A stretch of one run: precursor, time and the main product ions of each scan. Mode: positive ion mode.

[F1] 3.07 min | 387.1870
strong (>30%): 165.055 139.076 124.052
medium (5-30%): 287.130 248.971 231.101 230.960 209.083 188.964 179.107 172.996 170.957 154.982 74.930

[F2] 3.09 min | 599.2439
strong (>30%): 462.156 311.056 283.062 135.081
medium (5-30%): 599.245 463.162 448.140 434.161 338.106 296.036 285.075 284.064 121.067 105.070

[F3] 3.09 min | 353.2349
strong (>30%): 353.233
medium (5-30%): 325.148 311.205 275.919 215.942 179.026 172.983 172.951 168.124 165.940 165.064 143.079 107.047 105.040

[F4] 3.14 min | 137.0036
strong (>30%): 104.014 95.998 95.009 86.992
medium (5-30%): 116.006 113.020 102.951 97.003 87.994 86.002 77.987 76.996
weak (<5%): 107.002 87.928

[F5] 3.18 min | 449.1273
strong (>30%): 449.123
medium (5-30%): 327.085 105.034
weak (<5%): 389.107 384.665 328.087 305.102 267.064 197.011 193.092 187.037 181.090 163.077 123.043

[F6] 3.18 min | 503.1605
strong (>30%): 123.045 105.034
medium (5-30%): 305.104 139.039 95.049
weak (<5%): 409.133 199.064 111.045 79.020 77.037

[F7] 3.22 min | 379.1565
strong (>30%): 338.111 323.087
medium (5-30%): 356.127 339.114 324.090
weak (<5%): 341.100 337.106 286.062 282.146 255.111 241.119 226.166 211.034 151.077

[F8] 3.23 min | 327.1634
strong (>30%): 137.060 123.044
medium (5-30%): 286.123 217.123 203.105 202.101 188.924 188.083 171.078 165.088 151.076 119.049 103.054 91.055

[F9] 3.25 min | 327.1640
strong (>30%): 217.122 188.926 165.093 151.075 137.061 123.046 119.050
medium (5-30%): 202.102 189.089 171.080 150.069 143.086 128.063 109.065

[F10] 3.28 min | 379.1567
strong (>30%): 338.114 323.091
medium (5-30%): 339.117 324.095
weak (<5%): 379.152 356.126 341.094

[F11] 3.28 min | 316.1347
strong (>30%): 316.131 301.109 273.111 269.081 255.101 165.056
medium (5-30%): 283.096 253.090 225.055 197.015 164.084 163.035 151.076 133.032

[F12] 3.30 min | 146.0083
strong (>30%): 104.016 95.009
medium (5-30%): 130.074 128.064 116.909 105.005 100.942 96.000 90.948 90.917 87.036 86.992 86.973 85.988

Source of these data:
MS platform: Maxis II HD Bruker q-TOF
Study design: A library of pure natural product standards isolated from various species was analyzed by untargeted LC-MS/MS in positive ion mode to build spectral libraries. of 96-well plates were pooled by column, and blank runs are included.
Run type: standard
Data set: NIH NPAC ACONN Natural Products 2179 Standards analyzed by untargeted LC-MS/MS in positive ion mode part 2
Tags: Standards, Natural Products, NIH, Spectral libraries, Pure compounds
